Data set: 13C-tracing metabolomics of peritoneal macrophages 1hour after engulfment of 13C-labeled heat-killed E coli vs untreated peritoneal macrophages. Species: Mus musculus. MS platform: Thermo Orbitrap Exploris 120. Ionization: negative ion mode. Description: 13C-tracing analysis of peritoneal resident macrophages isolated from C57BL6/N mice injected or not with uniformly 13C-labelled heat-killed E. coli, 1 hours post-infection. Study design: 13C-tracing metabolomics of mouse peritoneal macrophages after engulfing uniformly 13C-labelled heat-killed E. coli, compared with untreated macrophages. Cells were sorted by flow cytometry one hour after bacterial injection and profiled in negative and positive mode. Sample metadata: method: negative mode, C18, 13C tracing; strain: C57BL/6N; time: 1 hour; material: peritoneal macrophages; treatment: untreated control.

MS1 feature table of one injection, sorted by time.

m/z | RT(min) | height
471.296 | 2.19 | 2.0e5
303.182 | 2.19 | 2.0e5
441.322 | 2.19 | 1.7e5
821.566 | 2.19 | 1.7e5
357.192 | 2.19 | 1.6e5
239.093 | 2.19 | 1.5e5
345.228 | 2.19 | 1.1e5
535.403 | 2.19 | 6.2e5
362.282 | 2.19 | 5.3e5
381.195 | 2.19 | 3.0e5
438.253 | 2.19 | 2.4e5
427.306 | 2.19 | 2.3e5
688.581 | 2.19 | 2.1e5
389.345 | 2.19 | 2.1e5
503.163 | 2.19 | 2.0e5
417.286 | 2.19 | 1.9e5
427.270 | 2.19 | 1.9e5
390.294 | 2.19 | 1.7e5
764.543 | 2.19 | 1.7e5
792.576 | 2.20 | 7.5e5
611.037 | 2.20 | 5.6e5
368.219 | 2.20 | 4.2e5
227.202 | 2.20 | 4.1e5
353.270 | 2.20 | 3.6e5
597.368 | 2.20 | 2.6e5
413.291 | 2.20 | 1.9e5
199.134 | 2.20 | 1.8e5
344.271 | 2.20 | 1.3e5
617.482 | 2.20 | 7.6e5
611.402 | 2.20 | 5.9e5
500.279 | 2.20 | 4.1e5
467.232 | 2.20 | 3.9e5
390.329 | 2.20 | 2.6e5
840.576 | 2.20 | 2.5e5
269.249 | 2.20 | 1.8e5
497.312 | 2.20 | 1.8e5
869.611 | 2.20 | 1.8e5
738.540 | 2.20 | 1.6e5
457.281 | 2.20 | 1.5e5
389.331 | 2.21 | 6.2e5
645.532 | 2.21 | 5.8e5
535.413 | 2.21 | 5.5e5
352.202 | 2.21 | 5.3e5
421.299 | 2.21 | 4.6e5
579.412 | 2.21 | 4.0e5
387.294 | 2.21 | 3.4e5
345.283 | 2.21 | 2.7e5
353.207 | 2.21 | 2.3e5
629.027 | 2.21 | 2.2e5
537.310 | 2.21 | 2.0e5
619.481 | 2.21 | 1.7e5
733.550 | 2.21 | 1.6e5
485.312 | 2.21 | 1.4e5
367.223 | 2.21 | 7.1e5
313.181 | 2.21 | 3.9e5
653.358 | 2.21 | 3.7e5
547.422 | 2.21 | 3.3e5
253.142 | 2.21 | 2.5e5
574.451 | 2.21 | 2.4e5
302.234 | 2.21 | 2.1e5
557.333 | 2.21 | 1.7e5
814.559 | 2.21 | 1.3e5
393.313 | 2.22 | 2.2e5
160.936 | 2.22 | 2.1e5
431.229 | 2.22 | 1.6e5
331.176 | 2.22 | 1.3e5
287.150 | 2.22 | 1.2e5
391.290 | 2.22 | 5.6e5
450.297 | 2.22 | 4.4e5
408.269 | 2.22 | 4.2e5
378.294 | 2.22 | 3.5e5
239.165 | 2.22 | 3.1e5
369.301 | 2.22 | 2.9e5
223.028 | 2.22 | 2.7e5
612.386 | 2.22 | 1.5e5
285.244 | 2.22 | 1.3e5
469.282 | 2.23 | 6.6e5
474.388 | 2.23 | 5.6e5
521.398 | 2.23 | 3.0e5
406.307 | 2.23 | 2.3e5
843.483 | 2.23 | 1.7e5
93.824 | 2.23 | 1.6e5
248.582 | 2.23 | 1.6e5
343.229 | 2.23 | 1.5e5
112.052 | 2.23 | 1.4e5
569.282 | 2.23 | 1.3e5
499.328 | 2.23 | 1.3e5
404.292 | 2.23 | 6.3e5
343.267 | 2.23 | 5.6e5
347.262 | 2.23 | 4.1e5
339.236 | 2.23 | 3.9e5
308.198 | 2.23 | 2.2e5
287.223 | 2.23 | 2.1e5
802.560 | 2.23 | 1.7e5
457.317 | 2.23 | 1.4e5
97.328 | 2.23 | 6.8e5
687.579 | 2.23 | 4.8e5
451.291 | 2.23 | 4.6e5
579.358 | 2.23 | 3.4e5
779.590 | 2.23 | 2.9e5
363.185 | 2.23 | 2.4e5
601.524 | 2.23 | 2.3e5
357.265 | 2.23 | 2.2e5
459.327 | 2.23 | 1.9e5
201.113 | 2.23 | 1.7e5
611.329 | 2.23 | 1.7e5
784.513 | 2.23 | 1.7e5
618.485 | 2.24 | 4.1e5
715.512 | 2.24 | 3.2e5
789.613 | 2.24 | 2.7e5
137.892 | 2.24 | 2.3e5
823.522 | 2.24 | 2.1e5
483.333 | 2.24 | 1.3e5
789.527 | 2.24 | 1.3e5
325.191 | 2.24 | 1.2e5
283.228 | 2.24 | 6.5e5
594.375 | 2.24 | 3.9e5
339.254 | 2.24 | 3.0e5
842.591 | 2.24 | 2.6e5
295.228 | 2.24 | 2.5e5
267.197 | 2.24 | 1.8e5
219.088 | 2.24 | 1.7e5
471.264 | 2.25 | 6.3e5
767.487 | 2.25 | 3.3e5
738.508 | 2.25 | 2.7e5
718.530 | 2.25 | 1.8e5
399.275 | 2.25 | 3.1e5
466.310 | 2.25 | 2.3e5
390.294 | 2.25 | 1.8e5
385.296 | 2.25 | 1.4e5
377.299 | 2.26 | 8.7e5
392.317 | 2.26 | 6.7e5
588.467 | 2.26 | 5.6e5
881.519 | 2.26 | 4.9e5
134.047 | 2.26 | 4.0e5
307.205 | 2.26 | 2.8e5
575.417 | 2.26 | 2.7e5
536.406 | 2.26 | 2.6e5
375.281 | 2.26 | 2.2e5
703.600 | 2.26 | 2.0e5
519.348 | 2.26 | 1.8e5
372.294 | 2.26 | 1.5e5
287.114 | 2.26 | 1.3e5
716.524 | 2.26 | 7.4e5
221.155 | 2.26 | 6.2e5
764.524 | 2.26 | 5.5e5
429.333 | 2.26 | 5.1e5
389.335 | 2.26 | 3.5e5
677.449 | 2.26 | 2.1e5
698.513 | 2.26 | 2.1e5
71.014 | 2.26 | 2.1e5
839.563 | 2.26 | 2.0e5
368.193 | 2.26 | 1.6e5
810.529 | 2.27 | 9.5e5
761.536 | 2.27 | 9.2e5
812.545 | 2.27 | 8.2e5
844.607 | 2.27 | 6.0e5
714.508 | 2.27 | 4.6e5
599.508 | 2.27 | 3.6e5
688.492 | 2.27 | 3.4e5
736.487 | 2.27 | 3.4e5
726.544 | 2.27 | 3.0e5
774.527 | 2.27 | 3.0e5
418.344 | 2.27 | 2.8e5
842.980 | 2.27 | 2.6e5
481.302 | 2.27 | 2.3e5
169.087 | 2.27 | 2.0e5
764.554 | 2.27 | 1.8e5
545.263 | 2.27 | 1.8e5
701.513 | 2.27 | 1.7e5
373.187 | 2.27 | 1.5e5
473.367 | 2.27 | 1.5e5
197.155 | 2.27 | 6.2e5
79.957 | 2.27 | 4.8e5
720.498 | 2.27 | 4.7e5
527.451 | 2.27 | 4.0e5
613.033 | 2.27 | 3.2e5
724.529 | 2.27 | 3.1e5
403.325 | 2.27 | 2.9e5
472.258 | 2.27 | 2.4e5
359.171 | 2.27 | 2.2e5
411.312 | 2.27 | 2.2e5
758.498 | 2.27 | 2.0e5
409.296 | 2.27 | 1.9e5
832.607 | 2.27 | 1.8e5
390.295 | 2.27 | 1.8e5
75.009 | 2.27 | 1.8e5
373.045 | 2.27 | 1.6e5
97.579 | 2.27 | 1.5e5
351.210 | 2.27 | 1.4e5
454.274 | 2.28 | 5.1e5
83.025 | 2.28 | 5.0e5
389.283 | 2.28 | 3.7e5
846.622 | 2.28 | 3.4e5
411.234 | 2.28 | 1.6e5
243.160 | 2.28 | 1.3e5
804.613 | 2.28 | 2.6e5
397.296 | 2.28 | 2.6e5
821.566 | 2.28 | 1.9e5
451.325 | 2.28 | 1.3e5
